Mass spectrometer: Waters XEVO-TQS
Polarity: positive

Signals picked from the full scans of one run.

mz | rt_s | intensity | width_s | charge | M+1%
344.697 | 234 | 1.8e7 | 9 | - | -
297.779 | 237 | 1.1e7 | 54 | - | -
297.907 | 237 | 8.9e6 | 60 | - | -
256.685 | 240 | 1.0e7 | 47 | - | -
298.099 | 240 | 9.1e6 | 47 | - | -
118.107 | 244 | 8.9e7 | 44 | - | -
117.979 | 244 | 8.8e7 | 44 | - | -
118.043 | 244 | 8.6e7 | 44 | - | -
118.171 | 244 | 8.5e7 | 44 | - | -
117.915 | 244 | 7.8e7 | 44 | - | -
118.235 | 244 | 7.8e7 | 44 | - | -
117.851 | 244 | 7.6e7 | 44 | - | -
117.787 | 244 | 7.6e7 | 44 | - | -
117.723 | 244 | 6.4e7 | 44 | - | -
117.659 | 244 | 6.0e7 | 44 | - | -
118.299 | 244 | 5.1e7 | 47 | - | -
117.595 | 244 | 4.1e7 | 44 | - | -
118.363 | 244 | 2.6e7 | 47 | - | -
297.651 | 244 | 9.6e6 | 54 | - | -
123.612 | 244 | 9.0e6 | 47 | - | -
297.971 | 253 | 1.2e7 | 54 | - | -
297.458 | 253 | 8.6e6 | 38 | - | -
139.934 | 256 | 1.3e8 | 51 | - | -
139.998 | 256 | 1.3e8 | 51 | - | -
139.870 | 256 | 1.3e8 | 51 | - | -
139.742 | 256 | 1.3e8 | 51 | - | -
140.062 | 256 | 1.2e8 | 51 | - | -
139.806 | 256 | 1.2e8 | 51 | - | -
139.678 | 256 | 1.2e8 | 51 | - | -
140.126 | 256 | 1.2e8 | 51 | - | -
139.614 | 256 | 1.1e8 | 51 | - | -
139.550 | 256 | 9.4e7 | 51 | - | -
140.190 | 256 | 8.6e7 | 51 | - | -
163.937 | 256 | 7.5e7 | 28 | - | -
163.681 | 256 | 7.5e7 | 28 | - | -
139.486 | 256 | 7.4e7 | 51 | - | -
163.873 | 256 | 7.0e7 | 28 | - | -
163.809 | 256 | 7.0e7 | 28 | - | -
163.745 | 256 | 6.8e7 | 25 | - | -
163.617 | 256 | 6.7e7 | 13 | - | -
164.001 | 256 | 6.7e7 | 28 | - | -
164.065 | 256 | 6.3e7 | 28 | - | -
163.553 | 256 | 5.9e7 | 28 | - | -
164.129 | 256 | 5.5e7 | 28 | - | -
140.254 | 256 | 5.5e7 | 54 | - | -
163.489 | 256 | 4.8e7 | 28 | - | -
165.986 | 256 | 4.3e7 | 28 | - | -
165.857 | 256 | 4.2e7 | 28 | - | -
165.921 | 256 | 4.2e7 | 28 | - | -
166.050 | 256 | 4.1e7 | 28 | - | -
180.771 | 256 | 4.1e7 | 54 | - | -
165.729 | 256 | 3.9e7 | 25 | - | -
165.793 | 256 | 3.9e7 | 28 | - | -
165.665 | 256 | 3.8e7 | 25 | - | -
165.601 | 256 | 3.7e7 | 28 | - | -
166.114 | 256 | 3.7e7 | 25 | - | -
165.537 | 256 | 3.5e7 | 25 | - | -
164.193 | 256 | 3.5e7 | 28 | - | -
163.425 | 256 | 3.5e7 | 32 | - | -
139.422 | 256 | 3.5e7 | 47 | - | -
180.643 | 256 | 3.2e7 | 51 | - | -
199.910 | 256 | 3.0e7 | 38 | - | -
263.022 | 256 | 3.0e7 | 22 | - | -
200.038 | 256 | 2.9e7 | 38 | - | -
199.974 | 256 | 2.8e7 | 41 | - | -
167.970 | 256 | 2.7e7 | 28 | - | -
165.473 | 256 | 2.7e7 | 28 | - | -
166.178 | 256 | 2.7e7 | 28 | - | -
167.650 | 256 | 2.6e7 | 28 | - | -
199.782 | 256 | 2.6e7 | 38 | - | -
167.906 | 256 | 2.6e7 | 28 | - | -
262.830 | 256 | 2.6e7 | 22 | - | -
199.846 | 256 | 2.6e7 | 38 | - | -
168.034 | 256 | 2.6e7 | 28 | - | -
200.102 | 256 | 2.5e7 | 38 | - | -
167.842 | 256 | 2.5e7 | 28 | - | -
167.778 | 256 | 2.5e7 | 25 | - | -
199.718 | 256 | 2.5e7 | 38 | - | -
262.638 | 256 | 2.5e7 | 22 | - | -
167.714 | 256 | 2.4e7 | 28 | - | -
140.318 | 256 | 2.4e7 | 54 | - | -
262.766 | 256 | 2.4e7 | 25 | - | -
167.586 | 256 | 2.3e7 | 13 | - | -
204.839 | 256 | 2.3e7 | 19 | - | -
262.702 | 256 | 2.3e7 | 19 | - | -
204.903 | 256 | 2.3e7 | 28 | - | -
204.775 | 256 | 2.3e7 | 22 | - | -
168.098 | 256 | 2.3e7 | 25 | - | -
263.086 | 256 | 2.3e7 | 25 | - | -
262.958 | 256 | 2.3e7 | 22 | - | -
200.166 | 256 | 2.3e7 | 44 | - | -
262.894 | 256 | 2.2e7 | 25 | - | -
262.574 | 256 | 2.2e7 | 19 | - | -
158.048 | 256 | 2.1e7 | 57 | - | -
204.711 | 256 | 2.1e7 | 25 | - | -
204.647 | 256 | 2.1e7 | 28 | - | -
164.257 | 256 | 2.0e7 | 35 | - | -
168.162 | 256 | 2.0e7 | 28 | - | -
205.031 | 256 | 2.0e7 | 32 | - | -
165.409 | 256 | 2.0e7 | 28 | - | -
338.744 | 256 | 1.9e7 | 22 | - | -
262.510 | 256 | 1.9e7 | 22 | - | -
204.967 | 256 | 1.9e7 | 32 | - | -
338.808 | 256 | 1.9e7 | 22 | - | -
205.095 | 256 | 1.8e7 | 28 | - | -
200.230 | 256 | 1.8e7 | 38 | - | -
167.522 | 256 | 1.8e7 | 32 | - | -
204.583 | 256 | 1.8e7 | 32 | - | -
180.451 | 256 | 1.7e7 | 47 | - | -
338.680 | 256 | 1.7e7 | 22 | - | -
338.872 | 256 | 1.7e7 | 25 | - | -
167.458 | 256 | 1.7e7 | 28 | - | -
204.518 | 256 | 1.6e7 | 28 | - | -
338.936 | 256 | 1.6e7 | 25 | - | -
339.000 | 256 | 1.5e7 | 22 | - | -
164.705 | 256 | 1.5e7 | 35 | - | -
338.488 | 256 | 1.4e7 | 22 | - | -
338.616 | 256 | 1.4e7 | 25 | - | -
123.996 | 256 | 1.4e7 | 47 | - | -
205.159 | 256 | 1.4e7 | 25 | - | -
338.552 | 256 | 1.3e7 | 25 | - | -
206.567 | 256 | 1.3e7 | 13 | - | -
206.695 | 256 | 1.3e7 | 28 | - | -
158.945 | 256 | 1.3e7 | 35 | - | -
166.242 | 256 | 1.3e7 | 35 | - | -
123.868 | 256 | 1.3e7 | 47 | - | -
257.005 | 256 | 1.3e7 | 38 | - | -
297.715 | 256 | 1.3e7 | 38 | - | -
123.932 | 256 | 1.3e7 | 51 | - | -
207.015 | 256 | 1.3e7 | 22 | - | -
158.689 | 256 | 1.3e7 | 32 | - | -
123.740 | 256 | 1.3e7 | 51 | - | -
159.137 | 256 | 1.3e7 | 28 | - | -
158.753 | 256 | 1.3e7 | 35 | - | -
123.804 | 256 | 1.3e7 | 47 | - | -
206.951 | 256 | 1.3e7 | 28 | - | -
256.557 | 256 | 1.3e7 | 38 | - | -
256.941 | 256 | 1.2e7 | 41 | - | -
123.676 | 256 | 1.2e7 | 51 | - | -
124.060 | 256 | 1.2e7 | 54 | - | -
256.749 | 256 | 1.2e7 | 38 | - | -
339.064 | 256 | 1.2e7 | 22 | - | -
168.226 | 256 | 1.2e7 | 22 | - | -
256.813 | 256 | 1.2e7 | 41 | - | -
338.424 | 256 | 1.2e7 | 28 | - | -
207.079 | 256 | 1.2e7 | 28 | - | -
256.621 | 256 | 1.2e7 | 38 | - | -
124.124 | 256 | 1.2e7 | 54 | - | -
256.877 | 256 | 1.1e7 | 44 | - | -
159.073 | 256 | 1.1e7 | 35 | - | -
158.881 | 256 | 1.1e7 | 41 | - | -
206.887 | 256 | 1.1e7 | 38 | - | -
206.823 | 256 | 1.1e7 | 32 | - | -
158.817 | 256 | 1.1e7 | 32 | - | -
200.294 | 256 | 1.1e7 | 38 | - | -
206.503 | 256 | 1.1e7 | 22 | - | -
297.843 | 256 | 1.1e7 | 44 | - | -
141.918 | 256 | 1.1e7 | 22 | - | -
199.462 | 256 | 1.1e7 | 44 | - | -
206.631 | 256 | 1.1e7 | 28 | - | -
208.743 | 256 | 1.1e7 | 13 | - | -
163.361 | 256 | 1.1e7 | 32 | - | -
167.138 | 256 | 1.1e7 | 13 | - | -
166.882 | 256 | 1.1e7 | 38 | - | -
297.587 | 256 | 1.1e7 | 44 | - | -
167.394 | 256 | 1.0e7 | 32 | - | -
158.625 | 256 | 1.0e7 | 32 | - | -
206.759 | 256 | 1.0e7 | 25 | - | -
208.935 | 256 | 1.0e7 | 25 | - | -
256.493 | 256 | 1.0e7 | 44 | - | -
141.662 | 256 | 9.9e6 | 44 | - | -
286.833 | 256 | 9.8e6 | 25 | - | -
160.033 | 256 | 9.8e6 | 25 | - | -
205.223 | 256 | 9.6e6 | 35 | - | -
124.188 | 256 | 9.6e6 | 51 | - | -
339.128 | 256 | 9.6e6 | 35 | - | -
183.780 | 256 | 9.6e6 | 35 | - | -
167.074 | 256 | 9.4e6 | 41 | - | -
158.561 | 256 | 9.4e6 | 35 | - | -
257.069 | 256 | 9.4e6 | 44 | - | -
207.143 | 256 | 9.4e6 | 25 | - | -
204.454 | 256 | 9.4e6 | 25 | - | -
256.429 | 256 | 9.3e6 | 35 | - | -
338.360 | 256 | 9.2e6 | 22 | - | -
165.345 | 256 | 9.2e6 | 35 | - | -
257.133 | 256 | 9.2e6 | 41 | - | -
141.790 | 256 | 9.1e6 | 38 | - | -
208.807 | 256 | 9.1e6 | 28 | - | -
286.705 | 256 | 9.0e6 | 19 | - | -
166.690 | 256 | 9.0e6 | 41 | - | -
297.523 | 256 | 9.0e6 | 47 | - | -
141.982 | 256 | 8.9e6 | 44 | - | -
166.946 | 256 | 8.8e6 | 41 | - | -
209.063 | 256 | 8.7e6 | 28 | - | -
208.999 | 256 | 8.7e6 | 28 | - | -
362.939 | 256 | 8.7e6 | 19 | - | -
208.679 | 256 | 8.7e6 | 28 | - | -
99.033 | 256 | 8.6e6 | 32 | - | -
166.498 | 256 | 8.6e6 | 22 | - | -
298.035 | 256 | 8.6e6 | 51 | - | -
